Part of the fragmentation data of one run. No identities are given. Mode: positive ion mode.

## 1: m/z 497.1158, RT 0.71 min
over 50%:
136.0612
10 to 50%:
137.0640 293.0993 348.0701 437.1524
up to 10%:
130.0475 142.0834 175.0531 177.0338 184.0946 220.0086 231.0440 232.0829 252.0852 259.1112 292.0904 335.0867 428.0410 438.1632

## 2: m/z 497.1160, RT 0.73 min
over 50%:
136.0619
10 to 50%:
177.0331 293.0993 348.0714 428.0356 437.1502
up to 10%:
130.0494 131.0453 137.0592 142.0838 159.0565 184.0970 231.0392 259.1065 261.1290 264.0627 335.0824 439.1646

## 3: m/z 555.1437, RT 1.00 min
over 50%:
248.0584
10 to 50%:
162.0208 179.0480 184.0765 231.0430 233.0576 249.0638 308.0931
up to 10%:
114.0363 142.0320 153.0370 167.0925 168.0985 198.0564 203.0482 206.0471 210.0544 220.0643 228.0627 229.0666 250.0600 264.0382 282.0441 295.0394 305.0631 333.0565 351.0644 408.0839 426.1000

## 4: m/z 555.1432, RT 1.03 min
over 50%:
248.0577
10 to 50%:
153.0300 179.0470 184.0750 228.0669 231.0443 233.0585 249.0617 426.1028
up to 10%:
76.0214 145.0617 152.0577 162.0217 166.0850 167.0944 198.0559 203.0528 205.0610 250.0715 308.0820 351.0702 408.0888 427.0911 555.1418

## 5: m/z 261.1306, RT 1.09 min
over 50%:
261.1304
10 to 50%:
160.0775
up to 10%:
131.0026 149.0110

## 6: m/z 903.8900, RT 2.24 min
over 50%:
186.0754 204.0853 791.3721
10 to 50%:
126.0544 138.0539 144.0645 168.0631 304.1487 470.2285 488.2375 603.2995 792.3766 793.3848
up to 10%:
127.0520 187.0773 205.0859 452.2154 471.2306 507.2241 604.2980

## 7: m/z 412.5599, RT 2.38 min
over 50%:
136.0613
10 to 50%:
335.0670
up to 10%:
136.9296 137.0601 154.9400 172.9529 348.0724 359.0584 379.0114 397.0245

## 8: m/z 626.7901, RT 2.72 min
over 50%:
623.0306 624.0327
10 to 50%:
541.0078
up to 10%:
183.1479 245.9352 256.1301 477.9890 480.0014 542.0093 560.0186 622.0264 625.0397

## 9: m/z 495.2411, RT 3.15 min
over 50%:
495.2424
10 to 50%:
437.2375
up to 10%:
110.0736 129.1004 145.0601 179.0466

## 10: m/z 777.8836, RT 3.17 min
over 50%:
227.0655 316.1134 387.1500
10 to 50%:
88.0401 129.1018 130.0511 133.0610 143.1169 159.0772 171.1103 187.0703 189.0867 199.0705 215.1000 217.0821 228.0684 244.0917 245.0777 258.1083 286.1034 288.1176 317.1157
up to 10%:
102.0561 143.0783 171.0758 187.1084 201.0874 246.0803 262.1035 298.1049 304.1131 330.1313 355.1319 373.1371 388.1546 486.2206

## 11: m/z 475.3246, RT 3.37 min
over 50%:
475.3251
up to 10%:
70.0657 120.0805 129.1025 130.0504 141.1017 147.0769 203.0733 262.1774 282.1102 300.1230 385.7367 442.2820

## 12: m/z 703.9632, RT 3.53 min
over 50%:
701.3932
10 to 50%:
702.3972
up to 10%:
86.0957 120.0799 129.0651 133.0627 136.0763 187.1408 196.1453 197.1264 214.1528 215.1440 224.1394 229.1190 240.1391 277.1209 353.2228 372.1964 424.2953 644.0172

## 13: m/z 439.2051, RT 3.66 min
over 50%:
136.0753
10 to 50%:
119.0491 120.0814 271.1190
up to 10%:
91.0553 104.0513 112.0909 120.0537 137.0440 137.0779 148.0778 158.0926 177.1013 213.0895 251.1269 262.1135 305.1621 306.1613 307.1393 322.1883 414.1974 436.2048 436.2647

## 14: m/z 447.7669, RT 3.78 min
over 50%:
89.0595 133.0880 233.0580 277.0931
10 to 50%:
196.0865 207.0551 262.1204

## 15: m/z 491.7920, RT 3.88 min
over 50%:
89.0591 102.0919 120.0787 133.0835 144.0742 177.1133 245.0662 489.3221
10 to 50%:
489.2609

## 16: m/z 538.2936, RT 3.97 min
over 50%:
148.0035
10 to 50%:
484.2484 502.2592 503.2662 520.2706 538.2949
up to 10%:
87.0443 89.0600 126.0214 133.0845 144.0756 149.0060 150.0018 337.2475 377.2498 395.2580 396.2632 413.2633 414.2702 485.2546 504.2609 518.2253 521.2734 535.2831 535.7890 536.2219 536.2936

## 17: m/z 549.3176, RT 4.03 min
over 50%:
536.2349
10 to 50%:
89.0596 129.1044 177.1155 518.2300

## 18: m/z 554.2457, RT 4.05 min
over 50%:
554.2458
10 to 50%:
536.2347 537.2374
up to 10%:
86.0981 102.0575 500.2100 518.2280 519.2307 536.7399 538.2366 539.2333 545.2395 545.7352 552.2765

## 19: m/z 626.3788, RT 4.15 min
over 50%:
623.0319
10 to 50%:
541.0064 624.0337
up to 10%:
133.0865 456.9913 476.9931 477.9868 478.9879 540.0104 542.0118 559.0184 622.0255

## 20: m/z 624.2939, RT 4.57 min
over 50%:
622.0287
10 to 50%:
540.0054
up to 10%:
393.9713 455.9879 475.9924 477.9883 558.0172

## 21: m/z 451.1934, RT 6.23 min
over 50%:
405.1633 423.1713
10 to 50%:
369.1367 387.1539 406.1638 421.1386 424.1737
up to 10%:
142.1216 195.1409 314.1950 407.1573 425.1718 426.1424 444.1507

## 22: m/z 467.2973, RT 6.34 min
over 50%:
467.2968
10 to 50%:
465.1846 465.2821
up to 10%:
325.2720 328.1792 329.1794 419.1770

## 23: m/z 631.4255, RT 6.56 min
over 50%:
335.1894 353.1994
10 to 50%:
317.1781 336.1930 354.2029
up to 10%:
318.1822 337.1943 355.2085 371.2094 595.4089

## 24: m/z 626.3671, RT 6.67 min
over 50%:
623.0329
10 to 50%:
339.2892 541.0115 624.0361
up to 10%:
136.0747 154.0841 172.0954 234.0527 308.0907 340.2921 345.1953 393.9676 394.9715 415.9698 416.9765 456.9866 476.9911 477.9883 478.9910 540.0135 542.0100 559.0156 572.3393 573.3332 622.0258

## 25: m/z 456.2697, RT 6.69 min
over 50%:
456.2684
10 to 50%:
453.2612 453.7641
up to 10%:
199.0951 454.2653

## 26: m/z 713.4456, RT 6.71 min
over 50%:
713.4451

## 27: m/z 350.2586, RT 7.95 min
over 50%:
331.2162
10 to 50%:
131.0009 149.0135 167.0228 223.0476 295.1926 313.2082 332.2194
up to 10%:
112.0283 231.1423 313.2771 314.2067

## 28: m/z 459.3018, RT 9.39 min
over 50%:
235.0506 291.1143 347.1786
10 to 50%:
292.1167 348.1824 403.2402
up to 10%:
147.1157 236.0555 457.3485

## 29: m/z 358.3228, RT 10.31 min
over 50%:
219.1744
10 to 50%:
203.1424 220.1776 273.2205 343.2974
up to 10%:
115.9643 217.1567 245.1915 259.2056 315.2652 344.3055

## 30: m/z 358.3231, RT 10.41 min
over 50%:
219.1740
10 to 50%:
203.1424 220.1783 273.2204 343.2991
up to 10%:
115.9648 133.9742 161.0960 163.1127 205.1572 217.1575 231.1754 245.1923 274.2248 344.3063

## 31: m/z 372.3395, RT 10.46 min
over 50%:
233.1899
10 to 50%:
217.1585 234.1944
up to 10%:
175.1106 177.1267 218.1600 232.1836

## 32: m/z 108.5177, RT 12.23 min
over 50%:
57.9374 97.0093 106.0157
10 to 50%:
72.9376 74.9392 87.0052 88.0044 90.9478 92.9473 96.0099 98.9592 99.9472 101.9476 102.9566

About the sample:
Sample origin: Mus musculus
MS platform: impact
Method: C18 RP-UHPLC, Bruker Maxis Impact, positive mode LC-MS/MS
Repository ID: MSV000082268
